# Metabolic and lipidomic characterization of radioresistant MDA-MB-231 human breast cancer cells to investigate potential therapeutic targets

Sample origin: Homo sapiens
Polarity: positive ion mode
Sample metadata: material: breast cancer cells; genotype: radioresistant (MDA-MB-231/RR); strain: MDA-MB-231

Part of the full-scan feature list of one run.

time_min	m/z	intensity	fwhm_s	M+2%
1.29	623.6	1.2e4	3	-
1.29	709.4	1.2e4	2	-
1.29	1071.1	1.2e4	3	-
1.30	627.1	2.3e4	4	-
1.30	609.4	2.1e4	4	-
1.30	641.2	1.7e4	2	-
1.30	627.7	1.2e4	3	-
1.30	617.1	1.8e4	4	-
1.30	684.2	1.8e4	2	-
1.30	688.0	1.8e4	2	-
1.30	612.1	1.7e4	1	-
1.30	823.6	1.6e4	4	-
1.30	685.4	1.5e4	1	-
1.30	631.3	1.5e4	2	-
1.30	799.4	1.4e4	1	-
1.30	633.9	1.4e4	1	-
1.30	842.8	1.3e4	3	-
1.30	720.0	1.3e4	1	-
1.30	614.9	2.6e4	2	-
1.30	594.6	2.6e4	2	-
1.30	823.2	2.3e4	3	-
1.30	816.2	2.0e4	3	-
1.30	616.3	1.8e4	2	-
1.30	831.3	1.7e4	3	-
1.30	796.5	1.6e4	4	-
1.30	811.2	1.5e4	2	-
1.30	598.8	1.5e4	3	-
1.30	606.7	1.4e4	5	-
1.30	774.3	1.4e4	4	-
1.30	810.8	1.4e4	3	-
1.30	809.3	1.3e4	2	-
1.30	630.1	1.3e4	1	-
1.30	840.3	1.2e4	1	-
1.30	1068.5	1.2e4	1	-
1.30	636.2	1.2e4	1	-
1.30	615.4	2.0e4	1	-
1.30	805.2	2.0e4	4	-
1.30	834.4	1.9e4	3	-
1.30	832.8	1.8e4	3	-
1.30	838.3	1.7e4	1	-
1.30	591.5	1.6e4	2	-
1.30	687.4	1.5e4	2	-
1.30	617.9	1.5e4	4	-
1.30	825.9	1.4e4	2	-
1.30	687.5	1.4e4	3	-
1.30	842.2	1.4e4	3	-
1.30	607.5	1.4e4	1	-
1.30	617.4	1.3e4	4	-
1.30	641.5	1.2e4	3	-
1.30	610.8	2.7e4	2	-
1.30	612.7	2.5e4	3	-
1.30	822.7	2.4e4	1	-
1.30	610.1	2.4e4	4	-
1.30	797.0	2.0e4	1	-
1.30	759.6	2.0e4	3	-
1.30	592.5	1.9e4	5	-
1.30	579.1	1.6e4	1	-
1.30	1041.0	1.4e4	1	-
1.30	785.7	1.4e4	3	-
1.30	639.7	1.4e4	4	-
1.30	648.7	1.3e4	1	-
1.30	677.0	1.3e4	4	-
1.30	777.3	1.2e4	5	-
1.30	837.1	1.2e4	3	-
1.30	841.0	1.2e4	3	-
1.30	709.7	1.2e4	3	-
1.30	776.6	1.2e4	4	-
1.31	1009.4	2.6e4	2	-
1.31	1009.1	2.5e4	2	-
1.31	895.9	2.4e4	2	-
1.31	615.2	2.3e4	2	-
1.31	825.7	1.8e4	3	-
1.31	985.4	1.7e4	4	-
1.31	1034.9	1.7e4	1	-
1.31	1033.7	1.6e4	1	-
1.31	775.2	1.6e4	5	-
1.31	598.5	1.6e4	4	-
1.31	520.8	1.6e4	2	-
1.31	785.2	1.5e4	4	-
1.31	1041.3	1.4e4	6	-
1.31	647.1	1.4e4	3	-
1.31	504.6	1.4e4	3	-
1.31	590.9	1.4e4	2	-
1.31	623.7	1.3e4	2	-
1.31	791.0	1.3e4	2	-
1.31	829.3	1.3e4	1	-
1.31	841.2	1.3e4	2	-
1.31	485.3	1.2e4	1	-
1.31	792.7	1.2e4	4	-
1.31	895.2	2.5e4	2	-
1.31	834.1	2.0e4	3	-
1.31	585.6	2.0e4	2	-
1.31	762.4	1.7e4	5	-
1.31	814.7	1.7e4	5	-
1.31	1035.5	1.7e4	2	-
1.31	774.9	1.7e4	5	-
1.31	799.3	1.6e4	5	-
1.31	826.4	1.5e4	2	-
1.31	831.7	1.5e4	2	-
1.31	576.4	1.5e4	3	-
1.31	626.3	1.5e4	4	-
1.31	1015.2	1.3e4	2	-
1.31	619.0	1.3e4	2	-
1.31	592.9	2.6e4	3	-
1.31	611.4	2.3e4	4	-
1.31	814.9	2.2e4	3	-
1.31	825.1	2.1e4	2	-
1.31	817.6	2.0e4	3	-
1.31	684.0	1.8e4	2	-
1.31	628.1	1.8e4	2	-
1.31	836.2	1.7e4	3	-
1.31	985.6	1.5e4	1	-
1.31	790.1	1.5e4	2	-
1.31	686.4	1.5e4	5	-
1.31	721.2	1.5e4	5	-
1.31	640.1	1.5e4	1	-
1.31	600.3	1.5e4	2	-
1.31	639.1	1.4e4	3	-
1.31	921.3	1.3e4	4	-
1.31	628.6	1.3e4	3	-
1.31	579.3	1.3e4	2	-
1.31	629.1	1.3e4	4	-
1.31	810.1	1.2e4	5	-
1.31	632.1	1.2e4	1	-
1.31	824.1	2.2e4	2	-
1.31	1009.7	2.0e4	3	-
1.31	821.9	1.3e4	5	-
1.31	623.2	1.3e4	3	-
1.32	578.9	2.3e4	4	-
1.32	626.5	1.5e4	3	-
1.32	811.8	1.4e4	3	-
1.32	642.8	1.3e4	2	-
1.32	622.8	1.3e4	2	-
1.32	1169.3	1.2e4	4	-
1.32	607.7	1.7e4	3	-
1.32	704.1	1.4e4	2	-
1.32	563.3	1.4e4	2	-
1.32	834.9	1.4e4	5	-
1.32	797.2	1.4e4	3	-
1.32	608.6	2.5e4	3	-
1.32	626.8	2.1e4	3	-
1.32	808.6	2.1e4	1	-
1.32	627.4	1.9e4	5	-
1.32	596.1	1.9e4	3	-
1.32	758.3	1.9e4	2	-
1.32	563.2	1.9e4	4	-
1.32	768.3	1.9e4	2	-
1.32	832.2	1.8e4	5	-
1.32	485.0	1.8e4	3	-
1.32	720.6	1.8e4	3	-
1.32	578.0	1.7e4	4	-
1.32	626.3	1.7e4	1	-
1.32	830.4	1.6e4	1	-
1.32	763.5	1.5e4	3	-
1.32	581.1	1.5e4	3	-
1.32	835.6	1.4e4	2	-
1.32	772.8	1.4e4	5	-
1.32	706.6	1.3e4	2	-
1.32	684.3	1.3e4	1	-
1.32	731.8	1.3e4	1	-
1.32	618.1	1.2e4	1	-
1.32	725.6	1.2e4	1	-
1.32	575.8	1.2e4	3	-
1.32	532.2	2.3e4	1	-
1.32	798.5	2.2e4	4	-
1.32	817.3	2.1e4	5	-
1.32	896.7	2.1e4	3	-
1.32	593.3	2.1e4	2	-
1.32	828.4	2.0e4	1	-
1.32	784.9	1.9e4	4	-
1.32	815.2	1.8e4	3	-
1.32	606.9	1.8e4	5	-
1.32	586.3	1.7e4	4	-
1.32	896.3	1.7e4	3	-
1.32	612.3	1.7e4	2	-
1.32	776.2	1.7e4	1	-
1.32	720.3	1.7e4	3	-
1.32	643.1	1.6e4	2	-
1.32	1034.7	1.5e4	4	-
1.32	625.5	1.5e4	1	-
1.32	797.4	1.5e4	2	-
1.32	577.5	1.5e4	2	-
1.32	785.5	1.4e4	5	-
1.32	719.9	1.4e4	1	-
1.32	642.5	1.4e4	3	-
1.32	583.0	1.4e4	1	-
1.32	747.5	1.4e4	2	-
1.32	835.2	1.4e4	4	-
1.32	623.3	1.3e4	1	-
1.32	522.6	1.3e4	2	-
1.32	718.2	1.3e4	2	-
1.32	773.3	1.3e4	2	-
1.32	841.4	1.3e4	5	-
1.32	1073.1	1.2e4	2	-
1.33	624.8	2.6e4	3	-
1.33	685.0	2.6e4	1	-
1.33	577.0	2.4e4	1	-
1.33	594.3	2.3e4	3	-
1.33	609.8	2.2e4	2	-
1.33	785.9	2.2e4	2	-
